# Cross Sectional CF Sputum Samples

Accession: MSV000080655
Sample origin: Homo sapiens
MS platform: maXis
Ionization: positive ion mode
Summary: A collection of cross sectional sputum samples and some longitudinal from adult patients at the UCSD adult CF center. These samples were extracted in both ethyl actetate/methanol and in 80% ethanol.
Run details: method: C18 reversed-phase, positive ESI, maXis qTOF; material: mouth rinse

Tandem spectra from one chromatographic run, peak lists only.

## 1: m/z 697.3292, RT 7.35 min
MZ,I(rel) (%)
132.9812,11.6
134.0217,12.3
160.0332,12.3
300.7216,16.6
301.1921,14.6
302.1504,14.6
324.8382,11.6
330.9286,12.9
387.0627,12.9
387.9588,12.5
405.9226,11.8
416.2039,25.8
419.1832,100.0
420.1849,41.5
421.1926,18.9
526.2917,16.3
569.1951,18.7
694.4768,20.2

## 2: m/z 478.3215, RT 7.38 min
MZ,I(rel) (%)
128.8418,2.4
132.1069,2.2
147.0235,3.0
164.9260,2.5
205.1205,2.8
239.1281,2.3
301.1560,2.2
329.2635,2.3
349.1156,2.3
351.3142,2.3
365.0987,2.1
405.2121,3.3
434.2573,10.4
434.3304,2.4
435.2587,5.1
448.2693,2.7
449.2785,5.9
478.3209,100.0

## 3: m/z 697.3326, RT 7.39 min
MZ,I(rel) (%)
176.0651,19.3
240.0944,9.2
287.0569,8.9
301.1399,100.0
302.1450,19.7
307.9799,9.2
311.1276,10.8
353.0265,9.9
378.1621,9.2
393.3217,8.9
404.8338,9.9
419.1802,90.4
419.2448,11.6
420.1848,22.0
494.9300,9.9
504.7832,12.3
550.0746,10.1
694.4739,17.8

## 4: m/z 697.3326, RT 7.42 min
MZ,I(rel) (%)
174.8724,10.9
184.0700,11.4
225.1731,11.6
233.0350,27.5
287.0369,12.8
301.1410,100.0
301.1916,12.6
302.1444,22.1
321.1515,11.6
322.0248,10.7
325.0247,12.0
332.8409,9.9
354.1332,10.5
397.2268,12.4
419.1806,38.2
420.1844,20.0
693.4811,11.6
694.4716,14.0

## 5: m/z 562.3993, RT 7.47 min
MZ,I(rel) (%)
134.0218,24.5
135.0108,20.4
143.0853,19.3
166.0959,21.2
169.0206,20.1
271.8814,20.1
272.1208,19.7
298.3101,20.1
307.0459,25.6
334.1624,21.6
346.0473,21.9
383.1852,21.2
419.1805,26.8
420.1840,20.8
420.2859,20.4
458.8749,23.0
522.9841,31.2
562.4000,100.0

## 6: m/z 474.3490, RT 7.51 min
MZ,I(rel) (%)
89.0612,17.9
108.0660,18.5
123.0442,20.6
156.0697,17.0
176.0639,14.3
200.9737,16.4
218.0707,14.9
227.1820,14.6
232.0709,22.9
233.1259,18.2
269.2393,11.9
270.9970,12.5
283.2704,18.8
284.9055,18.8
301.1389,12.2
331.2361,14.9
355.7997,13.7
474.3475,100.0

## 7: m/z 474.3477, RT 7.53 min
MZ,I(rel) (%)
115.9499,23.1
135.0014,25.5
135.0846,26.4
179.0795,23.1
184.0913,19.4
229.8955,19.9
246.8655,19.9
298.9625,25.5
326.8512,21.3
331.2251,26.9
347.9169,23.1
356.2496,19.4
363.1868,23.1
380.6790,20.4
393.6529,22.7
417.2710,22.2
434.9810,18.5
474.3441,100.0

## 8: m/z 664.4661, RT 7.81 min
MZ,I(rel) (%)
124.0915,14.2
133.0865,18.6
134.9969,14.7
209.0568,17.8
288.9123,18.6
309.8771,13.1
338.0690,15.8
343.2128,13.3
355.2861,14.2
361.4123,14.5
380.3340,13.9
384.1544,16.9
384.7196,13.3
399.2497,14.5
446.9278,14.2
541.1271,14.5
655.9602,13.9
664.4662,100.0

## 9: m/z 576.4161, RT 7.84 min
MZ,I(rel) (%)
90.0734,11.5
174.1475,12.9
176.0651,12.9
204.0600,11.9
207.1041,13.1
210.0525,11.9
228.9351,15.3
236.1007,11.7
236.9078,12.1
277.1311,11.5
304.9454,11.9
355.1438,11.4
421.8111,17.0
457.2153,16.8
463.2112,11.5
531.8815,13.1
571.4644,11.5
576.4156,100.0

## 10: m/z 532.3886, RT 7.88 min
MZ,I(rel) (%)
87.0726,6.5
104.0090,6.9
138.9448,8.6
142.9521,6.4
186.0791,8.3
193.1521,7.1
284.9792,6.9
295.2620,6.4
329.6858,7.3
349.1787,7.8
360.8910,6.4
386.1792,9.1
414.1179,7.1
467.2330,6.4
478.5588,7.1
498.7097,8.9
530.5527,8.6
532.3903,100.0

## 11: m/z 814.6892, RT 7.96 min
MZ,I(rel) (%)
123.1146,4.7
125.0011,5.1
169.0772,6.4
179.0316,5.7
184.0735,100.0
185.0759,15.5
186.0872,4.6
208.0008,4.8
339.2824,5.8
418.8520,6.8
436.6823,4.6
468.3376,4.9
476.7641,4.6
525.9880,4.9
629.5726,6.9
655.0743,6.4
686.8686,5.5
812.5421,5.6

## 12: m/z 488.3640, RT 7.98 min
MZ,I(rel) (%)
107.9688,21.0
124.0826,21.4
133.0934,23.8
135.0014,47.2
145.0272,19.5
147.0114,19.8
169.0333,19.5
175.0416,26.2
176.0676,21.8
213.0941,23.0
244.0997,27.8
253.1421,20.6
273.1411,19.8
282.8788,27.8
337.1045,22.6
351.1910,21.0
370.1870,20.6
488.3636,100.0

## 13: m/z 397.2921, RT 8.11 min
MZ,I(rel) (%)
80.9498,92.5
96.9384,97.0
134.0677,100.0
147.1151,94.0
164.9286,94.0
195.9720,98.5
198.1430,71.6
254.1326,35.8
307.2791,76.1
311.2854,64.2
315.9817,59.7
375.4148,37.3
379.3189,85.1
397.2882,85.1

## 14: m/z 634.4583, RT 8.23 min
MZ,I(rel) (%)
135.0040,15.7
174.9934,17.5
175.0329,21.1
178.9096,16.0
204.1000,20.2
230.9913,16.0
260.9464,18.7
265.9293,15.7
291.1878,19.9
304.9701,16.0
343.1506,22.0
379.0446,16.3
454.2665,16.6
464.3034,25.2
579.2803,21.4
580.2615,18.1
599.7685,19.6
634.4566,100.0

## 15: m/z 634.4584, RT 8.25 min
MZ,I(rel) (%)
90.0640,18.1
135.0053,18.1
140.0696,17.5
176.0679,18.4
250.9177,20.9
267.0032,15.9
320.3789,16.9
321.2263,17.5
355.9087,20.9
430.4576,20.3
491.9190,20.0
500.7187,16.6
570.2441,24.4
574.3577,18.4
585.1222,16.2
623.5675,19.7
631.9000,16.6
634.4554,100.0

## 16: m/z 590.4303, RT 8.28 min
MZ,I(rel) (%)
135.0044,16.7
224.9550,19.1
246.9435,17.3
274.1441,17.9
285.1737,15.0
325.9783,18.5
326.8474,16.7
337.1057,42.5
338.1126,31.1
361.1552,16.1
373.2339,15.8
401.2180,18.2
463.2109,16.4
479.0500,17.3
499.2910,18.2
587.9377,15.2
588.5403,17.9
590.4290,100.0

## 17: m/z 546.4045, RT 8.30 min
MZ,I(rel) (%)
90.9717,16.4
167.1082,16.6
168.0398,15.6
216.9273,12.3
217.0795,15.3
229.9679,14.2
234.1437,19.0
257.1686,14.2
314.3125,15.6
349.1861,19.3
415.3242,13.1
427.2749,14.2
474.4016,16.4
475.4284,20.7
511.4463,19.8
539.5420,12.6
544.8466,15.6
546.4053,100.0

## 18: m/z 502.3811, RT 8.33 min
MZ,I(rel) (%)
107.9731,11.9
112.0491,9.0
175.1485,7.8
188.0805,7.2
215.1248,8.2
232.2043,8.1
257.0701,8.2
270.9514,7.8
296.0142,7.6
305.1574,7.0
318.9466,8.5
319.1739,8.5
337.2328,7.1
391.3101,7.2
415.2639,8.7
459.3691,8.2
471.7130,9.4
502.3790,100.0

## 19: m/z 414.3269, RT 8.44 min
MZ,I(rel) (%)
119.0830,21.9
133.0337,20.7
183.0542,18.6
184.8931,29.1
189.1257,19.8
193.1905,18.6
214.9407,19.4
217.1057,23.6
224.1000,17.3
228.1234,13.5
268.0952,14.3
319.9799,20.7
331.2212,19.0
333.0797,21.1
395.3622,20.3
409.7761,12.7
412.1456,24.1
414.3259,100.0

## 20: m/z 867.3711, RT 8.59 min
MZ,I(rel) (%)
175.0903,6.7
204.1308,6.3
242.0510,6.1
332.9928,7.1
335.1255,6.1
336.1963,7.1
336.2509,6.1
529.8383,6.1
531.3173,6.3
553.2569,100.0
554.2614,51.0
555.2576,9.2
556.2628,7.1
675.7181,6.1
691.3090,13.2
692.3237,7.1
709.6231,6.4
769.7691,6.5

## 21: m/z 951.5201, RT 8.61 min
MZ,I(rel) (%)
86.0977,8.4
136.0080,7.9
190.9453,8.5
220.9598,8.7
293.1613,10.0
312.0503,8.1
353.2280,9.4
393.9485,7.8
421.2543,19.5
422.2592,8.4
532.2707,9.9
553.2561,100.0
553.3215,8.4
554.2601,27.4
571.2786,7.9
597.3987,8.4
693.3231,8.1
851.6331,9.1

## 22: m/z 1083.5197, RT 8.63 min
MZ,I(rel) (%)
86.0996,14.6
133.0598,12.4
134.9992,12.6
270.9813,12.6
444.9422,12.0
445.2099,13.4
446.2976,13.2
448.3325,12.8
452.2793,12.2
531.2699,13.4
532.2867,19.9
550.3452,13.2
553.2602,100.0
554.2523,73.2
659.2805,24.8
660.2816,15.7
701.2815,12.0
834.6635,12.2

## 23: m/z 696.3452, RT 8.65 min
MZ,I(rel) (%)
135.1193,5.7
202.9880,5.8
337.0233,6.8
393.0826,11.0
394.0925,5.3
525.1781,18.0
553.2513,15.0
576.7322,5.3
581.2419,100.0
581.3069,7.3
582.2463,20.0
583.2553,6.0
637.3057,57.9
638.3094,16.9
639.3097,12.9
659.2861,79.0
660.2943,11.7
692.3347,9.7

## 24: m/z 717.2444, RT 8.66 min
MZ,I(rel) (%)
59.0473,14.6
80.9480,27.0
82.9436,13.1
184.0712,22.4
190.1096,17.4
252.8672,11.9
363.1642,17.7
369.1799,13.8
381.3038,14.6
553.2632,13.1
573.1097,13.1
659.1003,12.4
659.2830,100.0
659.4014,17.4
660.2805,57.0
661.2455,12.2
661.2864,13.8
717.2406,21.5

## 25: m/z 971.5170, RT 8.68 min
MZ,I(rel) (%)
85.1083,9.3
297.9013,10.2
304.2929,8.6
335.2182,100.0
336.0433,11.2
336.2180,29.8
337.1038,30.8
337.2236,20.1
338.1112,17.6
338.2406,10.8
591.5632,9.4
637.3090,16.8
638.3062,9.7
659.2859,48.7
659.3583,17.0
660.2829,15.8
865.5019,10.6
936.8784,9.4

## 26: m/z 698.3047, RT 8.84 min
MZ,I(rel) (%)
94.0209,9.4
95.0821,10.5
119.0852,11.2
125.0832,10.0
147.0523,13.2
167.1010,10.3
170.0790,9.8
240.1434,9.8
394.9394,10.7
411.1535,10.7
419.1733,19.8
436.1755,10.0
438.9824,9.8
525.1219,10.1
525.1675,10.1
553.2535,100.0
554.2540,58.9
555.2734,14.0

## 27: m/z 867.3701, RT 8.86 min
MZ,I(rel) (%)
135.0060,8.6
163.0346,9.4
184.0726,14.5
208.8929,9.7
297.9871,10.8
299.0552,10.6
336.1454,9.1
337.1044,100.0
338.1077,13.9
339.1150,10.2
349.6579,9.7
463.3179,8.4
477.2722,9.2
553.2530,64.7
554.2658,24.8
604.5577,8.9
605.5339,9.7
717.2214,9.4

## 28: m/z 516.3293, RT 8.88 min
MZ,I(rel) (%)
149.0591,30.2
175.1299,15.3
181.0669,17.0
202.1212,51.6
204.1423,16.1
205.1227,36.5
220.1298,24.2
248.1302,35.3
266.1382,25.4
304.1925,20.1
315.2295,15.8
344.1816,30.0
345.1816,16.6
368.4261,16.3
404.2068,17.5
456.3126,40.3
456.3443,24.2
516.3286,100.0

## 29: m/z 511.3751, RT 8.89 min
MZ,I(rel) (%)
147.0444,7.2
148.1392,7.0
157.1020,7.3
175.1159,7.0
202.1236,31.6
208.0893,7.2
220.1329,12.7
221.1285,11.9
230.1126,9.2
243.0977,7.0
248.1291,100.0
248.1666,9.3
249.1284,27.2
249.1634,7.1
254.0033,8.2
266.1387,33.1
267.1419,10.9
322.1994,10.7

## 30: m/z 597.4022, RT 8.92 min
MZ,I(rel) (%)
113.0210,4.5
195.0239,4.5
217.2668,5.7
219.1733,100.0
220.1782,15.9
227.1247,4.5
246.1484,10.1
248.1663,4.6
257.1378,4.7
274.1386,6.9
275.1520,4.7
292.1510,14.5
293.1782,5.5
310.1588,6.0
334.1674,5.8
348.2105,7.1
352.1861,4.5
533.0504,4.5
